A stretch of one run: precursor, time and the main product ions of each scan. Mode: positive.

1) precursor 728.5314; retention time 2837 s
144.1037 <0.082> 184.0745 <1.000> 185.0763 <0.093> 339.2815 <0.060> 386.7478 <0.067> 460.8102 <0.066> 586.5146 <0.075> 586.6001 <0.048> 603.7167 <0.068> 618.7881 <0.047> 724.4972 <0.051> 726.4971 <0.141> 726.5524 <0.047>

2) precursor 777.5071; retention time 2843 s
104.1080 <0.034> 124.9956 <0.030> 146.9766 <0.078> 147.9815 <0.037> 184.0353 <0.025> 184.0744 <1.000> 185.0735 <0.031> 386.2720 <0.024> 387.2895 <0.035> 478.3133 <0.043> 496.3435 <0.033> 575.4931 <0.034> 597.4832 <0.025> 599.4907 <0.041> 719.4943 <0.024> 723.4750 <0.045> 723.5536 <0.048> 724.2185 <0.037> 724.4685 <0.039> 745.4727 <0.025> 754.5541 <0.063> 760.5656 <0.043> 774.5357 <0.040> 777.5046 <0.061>

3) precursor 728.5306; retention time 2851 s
125.0063 <0.047> 146.9743 <0.080> 164.0241 <0.062> 184.0732 <1.000> 185.0815 <0.092> 330.2714 <0.043> 500.7925 <0.063> 547.4882 <0.061> 585.5048 <0.069> 602.7034 <0.051> 685.4318 <0.087> 686.4294 <0.062> 725.5289 <0.044>

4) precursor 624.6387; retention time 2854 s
102.0884 <0.119> 311.2942 <0.528> 312.3036 <0.296> 340.3581 <1.000> 341.3574 <0.307> 342.3547 <0.076> 358.3759 <0.106> 359.3818 <0.067> 585.7493 <0.094> 622.0137 <0.094> 623.0286 <0.062>

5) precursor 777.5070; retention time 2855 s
124.9952 <0.062> 144.1109 <0.058> 146.9848 <0.071> 166.0672 <0.059> 172.1246 <0.058> 184.0746 <1.000> 185.0757 <0.058> 387.2828 <0.036> 577.5399 <0.066> 595.4750 <0.041> 599.4947 <0.054> 599.5717 <0.066> 723.4681 <0.122> 723.5118 <0.108> 724.4904 <0.041> 732.5177 <0.039> 754.5460 <0.076> 756.5232 <0.065> 768.5658 <0.080> 774.5198 <0.044> 775.5453 <0.064> 777.4958 <0.346>

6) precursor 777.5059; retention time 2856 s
125.0062 <0.045> 146.9836 <0.120> 158.0980 <0.022> 184.0748 <1.000> 185.0761 <0.045> 186.0795 <0.022> 244.1711 <0.022> 385.2622 <0.041> 387.2858 <0.034> 467.2468 <0.027> 478.3302 <0.028> 526.3398 <0.039> 577.5222 <0.024> 595.4681 <0.048> 599.5040 <0.068> 600.5034 <0.025> 607.7632 <0.025> 719.4564 <0.021> 723.4941 <0.066> 755.4990 <0.031> 774.0266 <0.023> 777.5008 <0.133>

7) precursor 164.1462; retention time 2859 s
73.9111 <0.028> 105.0541 <0.027> 105.0696 <0.028> 106.0591 <0.037> 106.9088 <0.031> 107.0597 <0.028> 114.0575 <0.034> 119.0763 <0.037> 120.0827 <0.042> 121.0889 <0.021> 133.1053 <0.028> 134.0967 <0.478> 135.1050 <0.484> 136.1063 <0.076> 146.0951 <0.021> 148.1136 <0.086> 149.1201 <0.687> 150.1252 <0.062> 162.1083 <0.018> 162.1328 <0.027> 164.1451 <1.000>

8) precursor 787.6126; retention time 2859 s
125.0019 <0.031> 130.0654 <0.022> 164.0144 <0.050> 183.1783 <0.023> 184.0745 <1.000> 185.0782 <0.164> 186.0805 <0.033> 319.2764 <0.027> 531.3888 <0.024> 600.5203 <0.024> 691.4636 <0.024> 761.8294 <0.024> 782.5807 <0.022> 783.5782 <0.116> 784.5831 <0.088> 785.5851 <0.057> 785.6811 <0.029> 785.9747 <0.022> 787.6196 <0.138>

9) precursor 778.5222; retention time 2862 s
124.9992 <0.041> 138.1408 <0.033> 146.9788 <0.068> 184.0745 <1.000> 185.0807 <0.028> 238.2493 <0.032> 255.2422 <0.020> 387.2841 <0.020> 496.3402 <0.034> 571.4694 <0.020> 577.5175 <0.060> 596.5306 <0.027> 599.4998 <0.058> 621.4724 <0.020> 634.2326 <0.030> 721.5270 <0.023> 723.4931 <0.063> 724.4934 <0.029> 742.5898 <0.026> 754.5474 <0.043> 766.6057 <0.029> 776.4937 <0.031> 776.5414 <0.072> 776.6389 <0.037> 778.5173 <0.076>

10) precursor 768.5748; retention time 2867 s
97.0627 <0.046> 106.0767 <0.048> 119.0952 <0.077> 120.9632 <0.048> 121.1075 <0.061> 125.0006 <0.062> 146.9830 <0.176> 159.1724 <0.046> 164.0173 <0.086> 171.1064 <0.068> 184.0752 <1.000> 185.0735 <0.148> 285.2832 <0.056> 330.2917 <0.085> 340.4031 <0.045> 341.3066 <0.158> 342.3184 <0.062> 444.2583 <0.049> 572.4763 <0.045> 625.5223 <0.077> 627.5410 <0.194> 628.5223 <0.074> 628.5668 <0.057> 733.9722 <0.057> 765.5483 <0.056> 766.5024 <0.078> 766.5524 <0.095> 768.5765 <0.201>

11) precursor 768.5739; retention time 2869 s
105.0677 <0.176> 115.0620 <0.045> 119.0834 <0.110> 123.0778 <0.044> 125.0007 <0.044> 126.0008 <0.058> 133.0975 <0.092> 146.9824 <0.137> 152.1520 <0.045> 179.1540 <0.045> 184.0737 <1.000> 185.0746 <0.104> 268.2886 <0.056> 269.2238 <0.056> 330.2807 <0.047> 339.2974 <0.064> 341.3090 <0.134> 342.3075 <0.071> 549.4593 <0.047> 564.5154 <0.048> 579.7319 <0.046> 625.5201 <0.056> 627.5344 <0.133> 628.5273 <0.082> 736.0045 <0.049> 755.5149 <0.044> 765.5463 <0.063> 766.5424 <0.056>

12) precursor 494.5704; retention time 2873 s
245.8758 <0.080> 382.8448 <0.071> 384.8419 <0.048> 400.8370 <0.064> 428.8344 <0.168> 491.3010 <0.094> 492.3619 <0.071> 494.5640 <1.000>

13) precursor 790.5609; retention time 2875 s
125.0069 <0.060> 146.9800 <0.132> 164.0003 <0.071> 184.0749 <1.000> 185.0779 <0.057> 313.2859 <0.139> 420.2712 <0.053> 461.2542 <0.080> 620.4817 <0.076> 621.4772 <0.054> 627.5281 <0.053> 649.5073 <0.106> 651.5394 <0.091> 680.7181 <0.074> 731.5224 <0.109> 783.5919 <0.100> 786.5920 <0.227> 787.5991 <0.152> 788.5260 <0.106> 788.6082 <0.302>

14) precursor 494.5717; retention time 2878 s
242.2869 <0.032> 243.2830 <0.010> 246.8817 <0.010> 270.3138 <0.028> 271.3170 <0.009> 320.3247 <0.010> 320.3608 <0.014> 320.8694 <0.013> 338.3322 <0.010> 364.8182 <0.022> 382.8174 <0.027> 384.8323 <0.010> 385.8154 <0.009> 400.8448 <0.019> 402.8446 <0.010> 430.0958 <0.014> 492.3302 <0.022> 492.3703 <0.012> 492.5324 <0.011> 494.5670 <1.000>

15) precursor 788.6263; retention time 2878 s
104.1122 <0.058> 124.9997 <0.080> 125.1027 <0.058> 146.9836 <0.136> 164.0079 <0.091> 166.0684 <0.044> 184.0742 <1.000> 185.0744 <0.113> 186.0789 <0.094> 494.5925 <0.057> 502.3443 <0.040> 504.3488 <0.038> 607.5001 <0.036> 608.5112 <0.036> 625.5148 <0.067> 649.5179 <0.076> 650.5132 <0.067> 731.4792 <0.088> 747.4885 <0.036> 755.9542 <0.040> 761.5845 <0.039> 782.5103 <0.046> 784.5849 <0.095> 785.5450 <0.040> 785.5940 <0.073> 786.6034 <0.366> 788.6193 <0.276>

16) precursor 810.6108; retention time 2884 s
117.0686 <0.060> 146.9846 <0.260> 150.1302 <0.309> 184.0746 <1.000> 185.0744 <0.101> 186.0670 <0.050> 603.5616 <0.047> 604.5454 <0.057> 623.5277 <0.059> 625.5127 <0.060> 626.5110 <0.115> 627.5224 <0.057> 649.5333 <0.076> 742.5583 <0.063> 749.4723 <0.088> 749.5209 <0.066> 757.4583 <0.048> 777.4962 <0.077> 777.9922 <0.041> 782.5372 <0.044> 783.5879 <0.054> 788.5812 <0.052> 789.0152 <0.044> 804.5730 <0.052> 806.5563 <0.044> 807.5660 <0.049> 808.5870 <0.240> 808.7578 <0.068>

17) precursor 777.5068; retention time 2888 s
146.9819 <0.360> 184.0746 <0.840> 239.2418 <0.136> 387.2906 <0.104> 575.5236 <0.139> 577.5208 <0.154> 594.4430 <0.130> 595.4448 <0.141> 595.5004 <0.134> 597.4662 <0.164> 599.4974 <0.452> 695.4891 <0.096> 717.4356 <0.158> 723.4763 <0.175> 742.5521 <0.130> 774.5450 <0.220> 775.5551 <0.147> 777.5089 <1.000>

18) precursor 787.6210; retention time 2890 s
146.9786 <0.097> 147.9833 <0.041> 184.0750 <1.000> 184.9636 <0.048> 185.0759 <0.120> 341.3053 <0.067> 463.2318 <0.032> 579.5245 <0.036> 600.4894 <0.099> 627.5590 <0.034> 649.5066 <0.048> 680.6989 <0.050> 725.4872 <0.039> 731.4933 <0.052> 755.4543 <0.066> 780.5475 <0.034> 782.5557 <0.052> 783.5681 <0.177> 783.6655 <0.044> 784.5843 <0.134> 785.5692 <0.074>

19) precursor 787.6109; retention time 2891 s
120.9703 <0.100> 124.0907 <0.063> 124.9999 <0.147> 146.9821 <0.140> 164.0114 <0.054> 184.0744 <1.000> 185.0741 <0.211> 337.2657 <0.042> 572.4710 <0.061> 585.5307 <0.042> 601.5163 <0.086> 648.4892 <0.068> 649.5180 <0.056> 650.5116 <0.042> 732.5137 <0.067> 747.4863 <0.062> 751.5613 <0.050> 754.5602 <0.041> 755.9937 <0.059> 782.6013 <0.054> 783.5794 <0.156> 784.5701 <0.191> 785.4645 <0.043> 785.5792 <0.123> 786.0659 <0.045> 787.5998 <0.323>

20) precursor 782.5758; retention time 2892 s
146.9829 <0.217> 184.0752 <1.000> 185.0762 <0.091> 186.0752 <0.022> 239.2342 <0.037> 265.2570 <0.034> 266.2576 <0.029> 441.2398 <0.022> 478.3376 <0.023> 577.5145 <0.056> 578.5216 <0.058> 599.4967 <0.088> 600.5074 <0.066> 723.4943 <0.032> 724.5034 <0.041> 754.5368 <0.033> 779.5152 <0.020> 779.5593 <0.021> 780.5548 <0.040> 782.5674 <0.360>

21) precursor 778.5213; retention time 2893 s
135.1205 <0.046> 146.9823 <0.412> 184.0741 <1.000> 185.0750 <0.136> 460.8064 <0.050> 467.2468 <0.066> 500.3208 <0.058> 544.3192 <0.045> 575.5004 <0.051> 575.5682 <0.060> 577.5201 <0.115> 578.4998 <0.047> 593.4632 <0.071> 595.4540 <0.060> 597.4971 <0.046> 599.5074 <0.232> 600.5079 <0.082> 636.5286 <0.046> 719.4666 <0.105> 721.4832 <0.057> 723.4911 <0.078> 724.4935 <0.048> 741.1239 <0.066> 754.5356 <0.090> 755.5706 <0.070> 775.5676 <0.055> 776.5203 <0.043> 776.6486 <0.086>

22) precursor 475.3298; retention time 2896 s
152.9998 <0.079> 161.1038 <0.079> 473.3422 <0.148> 473.4046 <0.072> 475.3248 <1.000>

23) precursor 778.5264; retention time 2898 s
146.9794 <0.541> 184.0753 <1.000> 185.0755 <0.185> 385.2841 <0.142> 386.2771 <0.099> 387.2890 <0.126> 549.4772 <0.117> 573.4854 <0.104> 577.4989 <0.159> 577.5325 <0.132> 578.5340 <0.101> 593.4521 <0.207> 594.4977 <0.140> 595.4587 <0.191> 597.4903 <0.126> 598.5063 <0.093> 599.4922 <0.393> 600.5208 <0.121> 719.4213 <0.112> 721.4582 <0.110> 723.4866 <0.388> 724.4991 <0.162> 725.5204 <0.132> 754.5338 <0.087> 755.5252 <0.109> 774.5101 <0.126> 774.5759 <0.151> 776.5010 <0.240>

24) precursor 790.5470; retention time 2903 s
124.9995 <0.099> 146.9814 <0.139> 164.0113 <0.048> 184.0742 <1.000> 185.0822 <0.107> 186.0868 <0.052> 203.1771 <0.087> 342.3258 <0.056> 440.2238 <0.064> 464.2344 <0.056> 609.5209 <0.046> 621.5140 <0.059> 627.5228 <0.078> 647.4957 <0.064> 649.4958 <0.112> 650.5106 <0.115> 723.4975 <0.046> 726.4703 <0.044> 745.4351 <0.064> 747.4744 <0.052> 755.4980 <0.062> 758.4949 <0.046> 780.4984 <0.047> 783.5911 <0.044> 786.5812 <0.061> 787.6042 <0.169> 788.5225 <0.164> 788.6214 <0.314>

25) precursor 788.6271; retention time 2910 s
74.0907 <0.024> 120.9645 <0.032> 146.9804 <0.143> 149.1349 <0.024> 164.0109 <0.132> 164.0729 <0.026> 184.0745 <1.000> 185.0775 <0.045> 186.0754 <0.045> 529.4019 <0.026> 607.5137 <0.031> 625.5111 <0.041> 627.5424 <0.036> 628.5190 <0.029> 647.4911 <0.029> 648.4927 <0.040> 649.5119 <0.053> 650.5221 <0.026> 651.5528 <0.024> 708.4472 <0.024> 732.5048 <0.030> 755.5054 <0.035> 757.5391 <0.025> 760.5914 <0.021> 784.5571 <0.052> 785.5598 <0.052> 786.6027 <0.142> 788.6260 <0.112>

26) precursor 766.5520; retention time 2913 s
105.0676 <0.086> 119.0817 <0.064> 120.9639 <0.056> 124.9985 <0.103> 133.1057 <0.088> 146.9827 <0.316> 164.0050 <0.079> 175.1465 <0.056> 184.0736 <1.000> 185.0725 <0.142> 266.2588 <0.078> 340.2951 <0.054> 341.3039 <0.271> 573.4636 <0.060> 603.5735 <0.054> 623.5219 <0.053> 625.5130 <0.180> 626.5157 <0.109> 627.5372 <0.143> 628.5261 <0.061> 628.5355 <0.129> 629.5390 <0.075> 723.5083 <0.095> 754.5530 <0.085> 760.5798 <0.068> 762.6131 <0.102> 764.5288 <0.063> 766.5440 <0.189>

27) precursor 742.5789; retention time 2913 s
125.1315 <0.060> 146.9820 <0.249> 175.1501 <0.063> 183.2087 <0.072> 184.0742 <1.000> 185.0789 <0.109> 239.2301 <0.054> 263.2381 <0.077> 306.2869 <0.054> 337.2965 <0.052> 537.4669 <0.058> 537.5120 <0.096> 559.4573 <0.062> 603.5280 <0.272> 604.5352 <0.170> 660.7429 <0.055> 681.4653 <0.051> 682.4633 <0.064> 683.4917 <0.165> 732.5239 <0.075> 738.5046 <0.055> 739.0217 <0.080> 739.5243 <0.063> 741.0177 <0.093>

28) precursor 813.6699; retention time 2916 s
125.0038 <0.054> 135.1155 <0.055> 136.1077 <0.055> 146.9856 <0.146> 150.1311 <0.501> 151.1289 <0.052> 164.0095 <0.078> 183.0307 <0.055> 184.0759 <1.000> 185.0816 <0.084> 361.2789 <0.043> 603.5264 <0.039> 605.5709 <0.055> 606.5513 <0.039> 611.9918 <0.058> 742.5649 <0.076> 757.5294 <0.083> 758.5215 <0.044> 777.5024 <0.077> 778.0173 <0.060> 782.5707 <0.102> 809.5602 <0.066> 809.6072 <0.086> 810.6020 <0.183> 811.4719 <0.056> 811.5794 <0.121> 811.7962 <0.058> 813.6673 <0.067>

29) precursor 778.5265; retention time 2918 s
146.9808 <0.913> 147.9886 <0.102> 184.0744 <1.000> 239.2465 <0.125> 265.2511 <0.102> 279.2746 <0.110> 385.2706 <0.146> 387.2831 <0.106> 571.4583 <0.137> 573.4622 <0.135> 575.5254 <0.100> 577.5311 <0.270> 593.4476 <0.133> 594.4642 <0.158> 597.4803 <0.198> 599.4916 <0.539> 600.5018 <0.143> 723.4602 <0.287> 723.5068 <0.474> 724.4929 <0.116> 742.5137 <0.106> 749.5137 <0.131> 754.5493 <0.131> 756.5239 <0.175> 775.5803 <0.166> 776.5217 <0.293> 776.6377 <0.106> 778.5340 <0.383>

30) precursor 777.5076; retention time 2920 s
146.9817 <0.292> 151.1295 <0.189> 184.0756 <1.000> 385.2562 <0.175> 387.2982 <0.126> 389.3065 <0.224> 390.2816 <0.221> 577.4916 <0.158> 577.5275 <0.373> 594.4282 <0.226> 594.4780 <0.158> 595.4370 <0.189> 597.5090 <0.218> 598.4733 <0.135> 599.5084 <0.490> 600.5155 <0.264> 683.5281 <0.195> 717.4297 <0.146> 723.4904 <0.444> 724.4932 <0.172> 742.5633 <0.152> 754.5001 <0.149> 754.5408 <0.169> 755.5823 <0.135> 765.6240 <0.189> 773.9474 <0.166> 774.5629 <0.172> 775.5502 <0.140>

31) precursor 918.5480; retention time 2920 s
600.4924 <0.629> 723.4905 <0.621> 780.5433 <0.362> 782.5582 <1.000> 783.5638 <0.578> 784.5483 <0.362> 850.5397 <0.474> 851.5570 <0.379> 916.6772 <0.328> 918.5357 <0.526>

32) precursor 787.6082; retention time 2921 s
107.0841 <0.046> 109.0994 <0.045> 122.0998 <0.076> 125.0007 <0.040> 146.9798 <0.033> 164.0106 <0.055> 184.0747 <1.000> 185.0758 <0.089> 208.0012 <0.046> 232.1750 <0.053> 517.0720 <0.052> 600.5098 <0.048> 601.4897 <0.065> 608.8098 <0.033> 627.5166 <0.040> 647.5087 <0.055> 648.5079 <0.076> 649.5176 <0.046> 724.4824 <0.065> 727.7482 <0.034> 755.4976 <0.061> 755.9582 <0.034> 782.5629 <0.070> 783.5582 <0.093> 784.5756 <0.113> 785.4582 <0.064> 785.5805 <0.092> 787.6179 <0.175>

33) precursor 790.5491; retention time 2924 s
125.0006 <0.048> 146.9817 <0.169> 164.0093 <0.087> 167.9769 <0.065> 184.0760 <1.000> 185.0780 <0.119> 186.0991 <0.070> 203.1912 <0.053> 339.3003 <0.077> 599.5107 <0.077> 640.6982 <0.070> 648.5209 <0.049> 649.4923 <0.069> 649.5334 <0.076> 650.4911 <0.075> 653.5344 <0.091> 696.4765 <0.064> 723.5052 <0.047> 726.4863 <0.073> 726.7241 <0.049> 755.5526 <0.058> 784.5657 <0.127> 786.5767 <0.122> 786.6026 <0.160> 787.5975 <0.158> 788.5204 <0.114> 788.6127 <0.107> 788.6299 <0.133>

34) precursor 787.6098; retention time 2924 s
122.0975 <0.052> 124.0891 <0.038> 146.9821 <0.124> 182.1709 <0.053> 184.0736 <1.000> 185.0791 <0.132> 314.2726 <0.039> 341.3137 <0.064> 439.2325 <0.061> 463.2322 <0.046> 578.5228 <0.042> 600.5114 <0.092> 601.4896 <0.046> 629.5519 <0.038> 647.4984 <0.052> 648.5027 <0.049> 649.5165 <0.071> 724.5164 <0.058> 725.4854 <0.049> 731.5170 <0.052> 754.5610 <0.052> 756.4459 <0.058> 761.5818 <0.079> 783.5692 <0.243> 784.5761 <0.124> 785.5538 <0.112> 785.5891 <0.112> 787.6163 <0.265>

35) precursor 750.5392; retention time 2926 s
146.9795 <0.855> 147.1250 <0.256> 184.0739 <0.908> 185.0810 <0.237> 203.1785 <0.338> 239.2360 <0.232> 361.2822 <0.357> 390.2646 <0.246> 390.3156 <0.251> 427.2438 <0.275> 441.2426 <0.261> 549.4928 <1.000> 549.5687 <0.391> 550.5008 <0.256> 571.4736 <0.918> 611.5362 <0.217> 612.5563 <0.295> 695.4748 <0.275> 696.4765 <0.217> 715.4553 <0.300> 726.4847 <0.290> 726.8365 <0.300> 742.5235 <0.271> 742.5779 <0.425> 744.5092 <0.256> 746.7141 <0.251> 748.4906 <0.232> 748.5800 <0.213>

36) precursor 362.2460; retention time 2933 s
158.9668 <0.140> 226.9507 <0.063> 300.8842 <0.058> 362.2448 <1.000>

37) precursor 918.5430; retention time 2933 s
146.9843 <0.686> 150.1316 <0.557> 565.9759 <0.581> 599.4830 <0.484> 599.5119 <0.798> 641.4965 <0.460> 723.4806 <0.863> 780.5391 <0.548> 781.5844 <0.363> 782.2162 <0.686> 782.5594 <1.000> 783.5614 <0.427> 789.9868 <0.403> 828.7871 <0.387> 846.5748 <0.460> 850.5632 <0.613> 916.6118 <0.314> 918.5298 <0.355>

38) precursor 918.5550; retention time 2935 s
248.2450 <0.518> 441.2350 <0.342> 723.4862 <0.570> 726.5065 <0.614> 781.5861 <0.333> 782.5644 <0.754> 783.5754 <1.000> 784.5572 <0.553> 813.7725 <0.579> 852.5214 <0.509>

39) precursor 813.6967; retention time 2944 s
150.1284 <1.000> 151.1327 <0.244> 164.0014 <0.073> 184.0728 <0.771> 185.0792 <0.044> 572.4871 <0.061> 606.5359 <0.068> 611.5530 <0.046> 627.5444 <0.064> 633.5107 <0.068> 743.5399 <0.083> 752.5027 <0.093> 754.4970 <0.069> 754.5561 <0.071> 757.5117 <0.082> 758.5036 <0.077> 777.5052 <0.137> 777.9818 <0.059> 782.5594 <0.108> 783.5495 <0.066> 783.6033 <0.105> 784.5593 <0.057> 809.5882 <0.058> 810.5084 <0.111> 810.6010 <0.333> 810.7265 <0.061> 811.4920 <0.125> 811.6033 <0.193>

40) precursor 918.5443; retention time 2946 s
488.9672 <0.602> 548.8127 <0.372> 599.5068 <0.513> 600.5195 <0.584> 723.4778 <0.478> 782.5829 <1.000> 783.5674 <0.566> 848.5169 <0.354> 850.5195 <0.637> 851.5671 <0.602> 915.6633 <0.381>

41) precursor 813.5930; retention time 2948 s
134.0934 <0.067> 135.1024 <0.055> 146.9832 <0.198> 150.1289 <0.917> 151.1323 <0.137> 152.1381 <0.104> 184.0743 <1.000> 184.1316 <0.072> 185.0809 <0.115> 186.0745 <0.049> 341.3234 <0.073> 467.2587 <0.143> 627.5350 <0.107> 627.6024 <0.055> 628.5515 <0.060> 633.5212 <0.069> 757.5082 <0.081> 777.5202 <0.052> 778.0018 <0.089> 778.5042 <0.096> 782.6046 <0.117> 783.5691 <0.063> 809.5833 <0.181> 809.6610 <0.089> 810.4996 <0.099> 810.6161 <0.222> 811.5139 <0.090> 811.6115 <0.192>

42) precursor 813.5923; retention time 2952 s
135.0977 <0.094> 146.9830 <0.085> 150.1281 <1.000> 151.1363 <0.161> 152.1270 <0.063> 168.0047 <0.080> 184.0736 <0.646> 185.0741 <0.173> 506.2950 <0.076> 611.5350 <0.112> 627.5307 <0.070> 627.5722 <0.062> 721.4586 <0.070> 725.4637 <0.078> 742.5159 <0.076> 755.5173 <0.073> 759.5222 <0.089> 779.0031 <0.100> 782.5385 <0.091> 783.5329 <0.054> 809.5476 <0.105> 809.5982 <0.167> 810.4939 <0.158> 810.5920 <0.459> 810.7474 <0.059> 811.4901 <0.091> 811.6005 <0.302> 811.6828 <0.127>

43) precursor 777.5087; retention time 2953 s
131.0858 <0.219> 146.9801 <0.561> 164.0098 <0.301> 184.0760 <1.000> 356.2917 <0.172> 361.2826 <0.273> 387.3041 <0.298> 390.2616 <0.147> 478.3228 <0.232> 575.4916 <0.213> 576.5111 <0.166> 577.5163 <0.539> 593.4384 <0.138> 597.4932 <0.740> 598.4769 <0.223> 599.5013 <0.420> 600.4686 <0.182> 600.5074 <0.163> 626.5272 <0.144> 721.4921 <0.260> 723.4782 <0.354> 754.5233 <0.219> 754.5564 <0.176> 755.5516 <0.251> 767.6078 <0.151> 774.5466 <0.238> 774.6661 <0.210> 775.5468 <0.248>

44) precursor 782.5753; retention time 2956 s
109.1038 <0.039> 119.0595 <0.029> 121.1044 <0.028> 122.0957 <0.044> 124.0854 <0.029> 146.9822 <0.628> 184.0753 <1.000> 185.0815 <0.047> 240.2333 <0.026> 247.2420 <0.047> 439.2137 <0.028> 441.2338 <0.030> 467.2451 <0.028> 575.4986 <0.056> 576.4991 <0.044> 577.5179 <0.149> 578.5210 <0.068> 579.5025 <0.027> 597.5012 <0.061> 599.5057 <0.241> 600.4992 <0.123> 721.4851 <0.033> 723.4832 <0.132> 724.5066 <0.069> 754.5333 <0.040> 779.5874 <0.028> 780.5579 <0.121> 782.5643 <0.391>

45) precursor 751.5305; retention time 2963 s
146.9831 <1.000> 184.0743 <0.513> 307.2910 <0.198> 361.2777 <0.292> 364.2626 <0.294> 387.2691 <0.117> 389.3025 <0.173> 390.2648 <0.124> 390.3205 <0.096> 392.3129 <0.165> 417.2410 <0.104> 439.2117 <0.142> 549.4921 <0.485> 550.4753 <0.183> 550.5309 <0.150> 551.4836 <0.223> 568.4681 <0.102> 571.4665 <0.637> 572.4828 <0.170> 611.5414 <0.264> 695.4894 <0.170> 711.3825 <0.104> 727.4854 <0.102> 742.5236 <0.096> 748.4932 <0.142>

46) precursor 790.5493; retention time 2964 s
146.9780 <0.101> 164.0047 <0.128> 184.0735 <1.000> 185.0781 <0.102> 215.1358 <0.067> 227.2095 <0.059> 422.9222 <0.057> 543.4248 <0.074> 587.5270 <0.050> 607.4554 <0.070> 608.4758 <0.074> 625.5189 <0.047> 647.4864 <0.151> 648.4976 <0.072> 649.5156 <0.107> 654.5602 <0.049> 732.5150 <0.066> 754.5289 <0.131> 754.5432 <0.109> 782.5497 <0.092> 783.5773 <0.073> 786.5793 <0.103> 787.5807 <0.111> 787.6251 <0.167> 788.5087 <0.192> 788.6026 <0.127> 789.0077 <0.061> 790.5401 <0.138>

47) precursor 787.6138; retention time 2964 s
120.9685 <0.091> 122.0944 <0.067> 125.0031 <0.084> 145.0930 <0.049> 146.9798 <0.058> 150.1314 <0.068> 151.1489 <0.051> 164.0079 <0.094> 184.0748 <1.000> 185.0816 <0.052> 186.0873 <0.047> 273.1298 <0.072> 421.2680 <0.048> 490.8141 <0.052> 579.5093 <0.072> 647.4897 <0.095> 648.4918 <0.082> 649.5151 <0.056> 740.5347 <0.047> 754.5162 <0.037> 755.4856 <0.104> 756.4752 <0.052> 765.1778 <0.056> 782.5735 <0.038> 783.5692 <0.227> 784.5739 <0.188> 785.4915 <0.047> 785.5916 <0.074>

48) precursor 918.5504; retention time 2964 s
256.2292 <0.361> 501.3473 <0.285> 597.5048 <0.266> 723.5083 <0.437> 754.5222 <0.279> 780.5289 <0.367> 782.5424 <1.000> 783.5714 <0.437> 784.5880 <0.392> 785.5906 <0.342> 834.5904 <0.361> 848.5341 <0.240> 850.5577 <0.437> 852.6001 <0.418> 914.7040 <0.310> 915.5530 <0.354> 915.6251 <0.443> 918.5367 <0.607>

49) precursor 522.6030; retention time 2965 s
271.3177 <0.028> 519.8091 <0.039> 522.5960 <1.000>

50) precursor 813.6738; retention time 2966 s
135.1079 <0.040> 146.9801 <0.059> 150.1279 <1.000> 151.1328 <0.072> 184.0749 <0.520> 185.0760 <0.029> 605.5513 <0.024> 606.5365 <0.028> 626.5527 <0.024> 627.6006 <0.023> 628.5237 <0.028> 633.5393 <0.050> 669.3760 <0.027> 751.5304 <0.035> 757.5129 <0.091> 758.4888 <0.027> 758.5206 <0.045> 777.4942 <0.028> 780.5397 <0.036> 783.5464 <0.023> 790.8577 <0.023> 809.5952 <0.036> 809.7062 <0.025> 810.5610 <0.084> 810.6023 <0.096> 810.8073 <0.027> 811.6026 <0.129> 813.6829 <0.042>

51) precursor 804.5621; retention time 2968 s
124.9974 <0.063> 137.1114 <0.065> 138.0048 <0.073> 146.9823 <0.584> 184.0738 <1.000> 241.1322 <0.095> 465.2503 <0.086> 599.4981 <0.122> 600.4895 <0.085> 601.5172 <0.124> 602.5419 <0.082> 603.5276 <0.122> 621.4843 <0.251> 623.4768 <0.097> 623.5179 <0.141> 625.5208 <0.096> 645.4896 <0.117> 745.5046 <0.105> 747.5286 <0.079> 750.4904 <0.064> 754.5327 <0.082> 755.6078 <0.077> 780.5345 <0.109> 782.5641 <0.072> 783.5537 <0.127> 800.5207 <0.154> 801.6228 <0.085> 804.5502 <0.450>

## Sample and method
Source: Homo sapiens
MS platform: maXis
Study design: Metabolomics of human cystic fibrosis lung tissue samples analysed by mass spectrometry.
Material: lung tissue
Method: maXis instrument
Clinical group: cystic fibrosis
Project: CysticFibrosis LungTissue
